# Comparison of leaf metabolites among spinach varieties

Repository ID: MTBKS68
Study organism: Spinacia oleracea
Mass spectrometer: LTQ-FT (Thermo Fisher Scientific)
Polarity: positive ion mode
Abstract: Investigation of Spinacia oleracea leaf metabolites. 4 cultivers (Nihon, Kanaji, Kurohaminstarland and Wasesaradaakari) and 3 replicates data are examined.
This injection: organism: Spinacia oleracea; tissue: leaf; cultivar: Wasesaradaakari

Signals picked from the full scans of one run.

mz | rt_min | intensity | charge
235.181 | 0.44 | 2.7e5 | -
376.038 | 0.77 | 5.9e5 | 1
235.180 | 0.77 | 3.3e5 | 1
380.032 | 0.77 | 1.7e5 | -
379.039 | 0.77 | 7.2e4 | -
236.184 | 0.94 | 5.9e4 | -
380.032 | 1.10 | 1.4e5 | -
235.181 | 1.24 | 2.9e5 | -
235.181 | 1.45 | 2.9e5 | -
235.180 | 1.61 | 3.5e5 | 1
380.032 | 1.61 | 1.6e5 | -
379.039 | 1.61 | 7.9e4 | -
609.297 | 1.61 | 6.1e4 | -
377.042 | 1.70 | 8.9e4 | -
380.032 | 2.00 | 1.4e5 | -
236.184 | 2.00 | 5.6e4 | -
380.032 | 2.24 | 1.2e5 | -
380.032 | 2.51 | 1.4e5 | -
379.039 | 2.51 | 6.6e4 | 1
235.181 | 2.65 | 3.2e5 | -
376.038 | 2.74 | 5.9e5 | -
378.035 | 2.74 | 5.6e5 | 1
236.184 | 2.77 | 6.2e4 | -
235.180 | 2.88 | 3.8e5 | 1
380.032 | 2.88 | 1.6e5 | 1
377.042 | 2.88 | 9.6e4 | -
380.032 | 2.97 | 1.5e5 | -
380.032 | 3.18 | 1.4e5 | -
376.038 | 3.32 | 4.9e5 | -
810.400 | 3.42 | 9.4e4 | -
609.296 | 3.42 | 5.8e4 | -
378.035 | 3.69 | 6.1e5 | -
376.038 | 3.69 | 5.8e5 | -
235.180 | 3.69 | 3.4e5 | 1
380.032 | 3.69 | 1.5e5 | -
380.032 | 4.04 | 1.4e5 | -
810.399 | 4.10 | 5.4e4 | -
540.612 | 4.34 | 8.6e4 | -
376.038 | 4.37 | 6.3e5 | 1
380.032 | 4.37 | 1.7e5 | -
236.184 | 4.37 | 6.8e4 | -
376.044 | 4.51 | 6.0e4 | -
380.033 | 4.70 | 1.6e5 | -
376.043 | 4.74 | 5.5e4 | -
380.032 | 4.87 | 1.6e5 | -
377.042 | 4.87 | 9.3e4 | -
379.039 | 4.87 | 8.5e4 | -
236.184 | 4.87 | 6.8e4 | -
609.264 | 4.87 | 6.4e4 | 1
235.180 | 5.16 | 3.0e5 | 1
235.180 | 5.33 | 3.0e5 | 1
376.038 | 5.39 | 5.7e5 | -
380.032 | 5.39 | 1.4e5 | -
378.035 | 5.92 | 5.2e5 | -
236.184 | 5.92 | 6.1e4 | -
352.244 | 6.23 | 2.7e6 | -
235.165 | 6.23 | 2.2e6 | -
586.401 | 6.23 | 8.0e5 | -
235.162 | 6.23 | 3.3e5 | -
470.326 | 6.23 | 3.1e5 | -
118.086 | 6.23 | 1.3e5 | -
394.328 | 6.25 | 1.2e5 | -
235.165 | 6.31 | 3.7e5 | -
118.086 | 6.31 | 8.4e4 | -
376.037 | 6.34 | 5.6e4 | -
360.149 | 6.37 | 1.1e5 | -
343.123 | 6.45 | 8.0e4 | -
800.301 | 6.45 | 5.6e4 | -
458.186 | 6.48 | 3.8e5 | 1
649.217 | 6.48 | 1.0e5 | -
458.182 | 6.48 | 6.9e4 | -
487.165 | 6.48 | 6.0e4 | -
1027.354 | 6.48 | 5.5e4 | -
325.112 | 6.51 | 4.6e5 | 1
325.113 | 6.54 | 3.7e5 | 1
685.239 | 6.54 | 1.8e5 | -
504.192 | 6.54 | 8.7e4 | -
723.195 | 6.60 | 2.4e5 | 1
1065.311 | 6.60 | 8.0e4 | 1
360.150 | 6.64 | 2.1e5 | 1
702.265 | 6.64 | 1.4e5 | 1
287.122 | 6.64 | 5.4e4 | -
287.124 | 6.68 | 2.6e5 | -
543.132 | 6.68 | 2.1e5 | 1
629.239 | 6.68 | 1.5e5 | -
522.202 | 6.68 | 1.0e5 | -
381.079 | 6.71 | 3.1e5 | 1
235.180 | 6.71 | 5.8e4 | -
263.016 | 6.74 | 1.5e5 | -
378.035 | 6.82 | 1.2e5 | 1
534.145 | 6.85 | 4.3e5 | -
664.115 | 6.87 | 4.0e5 | -
613.158 | 6.87 | 2.7e5 | -
159.112 | 6.87 | 1.6e5 | -
308.091 | 6.91 | 2.0e6 | 1
308.088 | 6.91 | 3.2e5 | 1
650.206 | 6.91 | 8.4e4 | -
159.113 | 6.94 | 2.8e5 | -
251.069 | 7.02 | 8.4e4 | -
242.990 | 7.04 | 9.9e4 | -
360.149 | 7.04 | 7.0e4 | -
159.113 | 7.04 | 5.8e4 | -
381.079 | 7.20 | 7.4e4 | -
360.150 | 7.23 | 6.1e4 | -
230.989 | 7.28 | 1.3e5 | -
423.016 | 7.28 | 6.0e4 | -
210.060 | 7.31 | 6.1e4 | -
210.061 | 7.38 | 9.8e4 | -
210.061 | 7.44 | 1.3e5 | -
423.017 | 7.44 | 1.1e5 | -
402.087 | 7.44 | 6.5e4 | 1
230.990 | 7.47 | 2.0e5 | -
378.035 | 7.74 | 1.5e5 | 1
360.150 | 7.74 | 7.1e4 | -
235.180 | 8.08 | 7.8e4 | -
378.035 | 8.31 | 1.3e5 | 1
235.180 | 8.48 | 8.4e4 | -
378.035 | 9.02 | 1.3e5 | -
235.180 | 9.49 | 7.5e4 | 1
378.035 | 9.52 | 1.3e5 | -
235.180 | 9.91 | 7.7e4 | 1
308.089 | 9.97 | 1.1e5 | -
534.145 | 9.97 | 1.1e5 | -
308.091 | 10.00 | 1.5e6 | -
500.048 | 10.07 | 7.6e4 | -
404.034 | 10.07 | 5.7e4 | -
402.087 | 10.10 | 7.5e4 | -
374.108 | 10.10 | 5.9e4 | -
378.035 | 10.13 | 1.3e5 | -
378.035 | 10.48 | 1.4e5 | -
307.083 | 10.88 | 1.5e5 | -
613.158 | 10.93 | 7.7e4 | 1
378.035 | 11.11 | 1.2e5 | -
235.180 | 11.39 | 7.5e4 | -
235.180 | 11.49 | 8.2e4 | -
378.035 | 11.52 | 1.4e5 | -
235.180 | 11.64 | 7.4e4 | -
173.128 | 11.87 | 3.0e5 | 1
132.102 | 11.89 | 5.3e4 | -
173.128 | 11.92 | 3.6e5 | 1
182.081 | 12.08 | 2.3e5 | -
223.107 | 12.08 | 2.0e5 | 1
235.180 | 12.08 | 9.0e4 | 1
727.181 | 12.14 | 9.3e4 | 1
182.081 | 12.14 | 5.9e4 | -
235.180 | 12.17 | 7.4e4 | -
173.128 | 12.30 | 6.1e5 | 1
173.128 | 12.33 | 6.2e5 | 1
235.180 | 12.48 | 7.0e4 | -
235.179 | 12.56 | 7.0e4 | 1
376.038 | 12.62 | 1.6e5 | 1
727.181 | 12.82 | 2.9e5 | 1
378.035 | 12.87 | 1.3e5 | -
199.191 | 13.04 | 9.2e4 | -
168.102 | 13.45 | 5.4e4 | -
209.128 | 13.51 | 7.6e4 | -
235.180 | 13.76 | 9.2e4 | 1
378.035 | 14.00 | 1.6e5 | -
402.197 | 14.13 | 6.4e4 | 1
198.112 | 14.19 | 1.2e5 | -
207.113 | 14.53 | 7.1e5 | 1
166.086 | 14.53 | 5.2e5 | 1
610.283 | 14.53 | 8.7e4 | -
207.113 | 14.58 | 3.4e5 | 1
378.035 | 15.30 | 1.6e5 | -
235.180 | 15.47 | 1.1e5 | 1
378.035 | 15.50 | 1.6e5 | -
811.417 | 15.70 | 5.9e4 | -
378.035 | 15.83 | 1.8e5 | -
380.032 | 15.83 | 5.3e4 | -
645.249 | 15.86 | 6.3e4 | 1
903.229 | 15.89 | 1.6e5 | 1
380.032 | 16.19 | 5.3e4 | -
378.035 | 16.39 | 1.8e5 | -
235.180 | 16.39 | 1.2e5 | 1
346.160 | 16.39 | 1.0e5 | 3
517.227 | 16.39 | 5.3e4 | -
386.202 | 16.45 | 6.8e4 | -
235.180 | 16.48 | 1.1e5 | -
385.185 | 16.59 | 7.4e4 | 1
965.276 | 16.65 | 1.3e5 | 1
378.035 | 16.68 | 1.7e5 | -
307.806 | 16.86 | 1.3e5 | 3
235.180 | 16.86 | 1.2e5 | 1
246.124 | 16.91 | 2.8e5 | 1
376.038 | 16.91 | 2.4e5 | 1
593.197 | 16.91 | 1.5e5 | 1
206.100 | 16.91 | 7.2e4 | -
380.032 | 16.91 | 5.8e4 | -
205.097 | 16.94 | 9.5e5 | 1
409.187 | 16.94 | 1.6e5 | -
246.123 | 16.99 | 4.1e5 | 1
205.094 | 16.99 | 1.0e5 | -
246.122 | 16.99 | 6.3e4 | -
737.239 | 16.99 | 5.6e4 | 1
205.098 | 17.05 | 3.4e5 | -
633.715 | 17.08 | 1.8e5 | -
633.515 | 17.08 | 1.6e5 | -
633.314 | 17.08 | 1.1e5 | 1
633.916 | 17.08 | 1.0e5 | -
634.116 | 17.08 | 6.1e4 | -
791.641 | 17.10 | 5.5e4 | -
1095.473 | 17.31 | 6.3e4 | -
657.165 | 17.38 | 1.4e5 | 1
645.249 | 17.56 | 5.5e4 | -
833.234 | 17.59 | 1.2e5 | 1
1117.688 | 17.93 | 9.3e4 | -
965.277 | 17.93 | 8.2e4 | -
1117.889 | 17.93 | 7.7e4 | -
1117.488 | 17.93 | 7.3e4 | -
331.485 | 17.99 | 2.7e5 | 3
496.724 | 17.99 | 2.0e5 | 2
235.180 | 17.99 | 1.2e5 | -
340.829 | 18.01 | 1.7e6 | 3
510.739 | 18.01 | 5.0e5 | 2
331.819 | 18.01 | 2.1e5 | -
341.494 | 18.01 | 7.7e4 | 3
449.863 | 18.01 | 5.7e4 | -
810.414 | 18.14 | 1.5e5 | 2
1048.386 | 18.17 | 1.6e6 | 3
1258.462 | 18.17 | 1.6e5 | -
1157.086 | 18.17 | 1.4e5 | 3
786.792 | 18.17 | 1.1e5 | 2
787.042 | 18.17 | 9.3e4 | 2
637.624 | 18.17 | 6.5e4 | -
1049.111 | 18.17 | 5.5e4 | -
1048.883 | 18.20 | 7.3e4 | -
796.278 | 18.20 | 6.2e4 | 2
637.224 | 18.20 | 5.7e4 | -
378.035 | 18.23 | 2.1e5 | 1
406.164 | 18.23 | 7.0e4 | -
648.253 | 18.29 | 7.5e4 | -
376.038 | 18.32 | 2.6e5 | -
1029.377 | 18.40 | 1.3e5 | 3
406.164 | 18.46 | 7.4e4 | -
803.224 | 18.61 | 7.5e4 | -
965.277 | 18.61 | 6.6e4 | -
582.275 | 18.64 | 5.5e4 | -
1127.309 | 18.68 | 1.3e5 | 1
1042.995 | 18.68 | 1.2e5 | 3
565.249 | 18.68 | 9.4e4 | 1
1043.055 | 18.71 | 9.9e5 | 3
1177.440 | 18.71 | 1.0e5 | -
1161.758 | 18.71 | 6.3e4 | 3
420.186 | 18.76 | 5.9e4 | -
380.032 | 18.76 | 5.5e4 | -
374.144 | 18.79 | 6.7e4 | -
380.032 | 18.88 | 5.4e4 | -
1024.379 | 18.95 | 6.3e4 | -
759.197 | 19.00 | 1.3e5 | -
1002.040 | 19.03 | 7.9e4 | -
469.191 | 19.07 | 8.8e4 | 1
486.218 | 19.07 | 6.9e4 | -
790.198 | 19.10 | 2.0e5 | -
1019.379 | 19.10 | 1.4e5 | 3
789.207 | 19.14 | 5.3e6 | 1
394.605 | 19.14 | 1.6e5 | -
394.595 | 19.14 | 1.2e5 | 2
808.183 | 19.14 | 9.5e4 | -
657.166 | 19.14 | 7.7e4 | -
394.609 | 19.14 | 7.0e4 | -
394.599 | 19.17 | 7.2e4 | 2
982.364 | 19.22 | 7.8e5 | 3
982.645 | 19.22 | 1.6e5 | -
981.699 | 19.25 | 1.4e5 | -
982.033 | 19.25 | 8.4e4 | -
760.017 | 19.28 | 8.8e4 | 2
1000.372 | 19.31 | 1.3e6 | 3
1000.734 | 19.31 | 1.2e5 | -
1006.047 | 19.31 | 1.2e5 | 3
1119.074 | 19.31 | 9.4e4 | 3
760.267 | 19.31 | 8.5e4 | 2
995.266 | 19.31 | 6.7e4 | -
235.181 | 19.38 | 1.4e5 | -
1141.324 | 19.44 | 1.8e5 | 1
374.144 | 19.44 | 1.3e5 | -
387.201 | 19.47 | 1.2e5 | -
1006.046 | 19.57 | 9.7e4 | 3
1009.283 | 19.61 | 6.4e4 | -
563.233 | 19.66 | 5.7e5 | 1
580.260 | 19.66 | 1.8e5 | 1
376.038 | 19.73 | 2.5e5 | -
906.633 | 19.83 | 1.5e5 | -
906.382 | 19.83 | 1.2e5 | 2
503.248 | 19.83 | 7.9e4 | -
907.133 | 19.83 | 7.2e4 | -
906.131 | 19.83 | 6.8e4 | -
773.214 | 19.91 | 4.0e5 | 1
696.307 | 19.91 | 1.1e5 | -
803.223 | 20.02 | 5.7e6 | 1
401.613 | 20.02 | 1.9e5 | -
671.182 | 20.02 | 1.8e5 | 1
822.199 | 20.02 | 6.5e4 | -
378.035 | 20.06 | 1.9e5 | -
803.160 | 20.06 | 1.4e5 | 1
401.603 | 20.06 | 1.2e5 | -
401.618 | 20.06 | 6.8e4 | 2
380.032 | 20.06 | 6.1e4 | 1
431.191 | 20.06 | 5.4e4 | -
749.169 | 20.10 | 6.1e4 | -
657.166 | 20.14 | 3.6e6 | 1
235.180 | 20.14 | 1.6e5 | 1
328.584 | 20.14 | 1.2e5 | 2
1314.330 | 20.14 | 6.7e4 | -
593.244 | 20.23 | 2.2e5 | 1
610.270 | 20.23 | 1.2e5 | 1
685.161 | 20.27 | 7.9e4 | -
1009.283 | 20.32 | 4.9e5 | 1
380.032 | 20.36 | 6.5e4 | -
642.239 | 20.36 | 6.0e4 | 1
607.202 | 20.39 | 1.4e5 | 1
467.158 | 20.39 | 7.8e4 | -
425.092 | 20.39 | 6.5e4 | -
378.035 | 20.43 | 2.2e5 | -
751.244 | 20.43 | 1.5e5 | 1
445.134 | 20.43 | 8.1e4 | -
651.249 | 20.50 | 1.9e5 | 1
633.238 | 20.50 | 1.5e5 | 1
668.275 | 20.50 | 1.3e5 | 1
665.307 | 20.50 | 5.3e4 | -
681.260 | 20.65 | 3.3e5 | 1
698.287 | 20.69 | 3.3e5 | 1
519.207 | 20.69 | 2.1e5 | 1
935.246 | 20.72 | 3.9e5 | 1
974.427 | 20.78 | 8.4e4 | -
666.260 | 20.89 | 8.0e4 | 1
965.256 | 20.92 | 4.8e5 | 1
965.204 | 20.92 | 6.0e4 | 1
935.246 | 21.01 | 8.1e5 | 1
633.238 | 21.01 | 2.2e5 | 1
668.276 | 21.01 | 7.7e4 | -
599.197 | 21.01 | 6.1e4 | -
380.032 | 21.01 | 6.0e4 | -
451.217 | 21.08 | 2.3e5 | 1
468.244 | 21.08 | 2.3e5 | 1
627.155 | 21.08 | 1.1e5 | 1
649.233 | 21.11 | 5.9e4 | -
1110.428 | 21.19 | 8.2e4 | -
641.171 | 21.19 | 7.5e4 | -
1110.571 | 21.19 | 6.5e4 | -
1110.714 | 21.19 | 5.3e4 | -
378.035 | 21.24 | 2.1e5 | -
965.281 | 21.24 | 1.4e5 | -
965.256 | 21.27 | 2.0e6 | 1
965.206 | 21.27 | 2.7e5 | 1
837.246 | 21.27 | 1.6e5 | 1
380.032 | 21.27 | 6.8e4 | -
482.630 | 21.27 | 5.6e4 | 2
994.691 | 21.31 | 7.7e4 | -
994.441 | 21.31 | 7.5e4 | 2
671.181 | 21.34 | 6.2e6 | 1
335.592 | 21.34 | 1.8e5 | 2
1341.361 | 21.34 | 1.2e5 | -
335.584 | 21.34 | 8.4e4 | 2
690.157 | 21.34 | 7.1e4 | 1
335.595 | 21.34 | 6.2e4 | 2
335.587 | 21.34 | 6.0e4 | 2
335.598 | 21.34 | 5.6e4 | 2
671.196 | 21.37 | 3.8e5 | -
671.206 | 21.37 | 1.4e5 | 1
671.137 | 21.37 | 6.0e4 | 1
969.428 | 21.40 | 7.5e5 | 2
969.178 | 21.40 | 6.5e5 | 2
968.927 | 21.40 | 3.6e5 | -
378.035 | 21.40 | 2.3e5 | -
295.092 | 21.40 | 9.2e4 | -
969.656 | 21.40 | 7.5e4 | -
1136.972 | 21.40 | 6.3e4 | -
649.234 | 21.43 | 7.3e5 | 1
969.403 | 21.43 | 9.8e4 | -
1131.485 | 21.43 | 7.9e4 | -
473.202 | 21.43 | 7.8e4 | -
593.244 | 21.43 | 7.3e4 | -
1131.735 | 21.43 | 6.9e4 | -
958.676 | 21.47 | 4.0e5 | -
666.261 | 21.47 | 3.6e5 | 1
958.426 | 21.47 | 3.4e5 | 2
959.177 | 21.47 | 2.0e5 | -
958.175 | 21.47 | 1.7e5 | -
1120.732 | 21.47 | 1.0e5 | -
937.166 | 21.54 | 2.8e5 | -
936.916 | 21.54 | 2.5e5 | 2
936.665 | 21.54 | 1.3e5 | -
937.667 | 21.57 | 1.4e5 | -
949.262 | 21.60 | 4.6e5 | 1
926.415 | 21.60 | 2.4e5 | 1
926.165 | 21.60 | 2.1e5 | 2
926.915 | 21.60 | 1.2e5 | -
925.913 | 21.60 | 9.8e4 | -
681.260 | 21.69 | 1.7e5 | 1
1009.282 | 21.69 | 7.3e4 | -
481.316 | 21.72 | 9.0e5 | 1
979.272 | 21.72 | 5.0e5 | 1
445.295 | 21.72 | 4.5e5 | 1
463.305 | 21.72 | 4.2e5 | 1
962.629 | 21.72 | 1.5e5 | -
698.286 | 21.72 | 1.4e5 | 1
519.207 | 21.72 | 1.1e5 | 1
427.284 | 21.72 | 7.3e4 | -
949.261 | 21.80 | 8.4e5 | 1
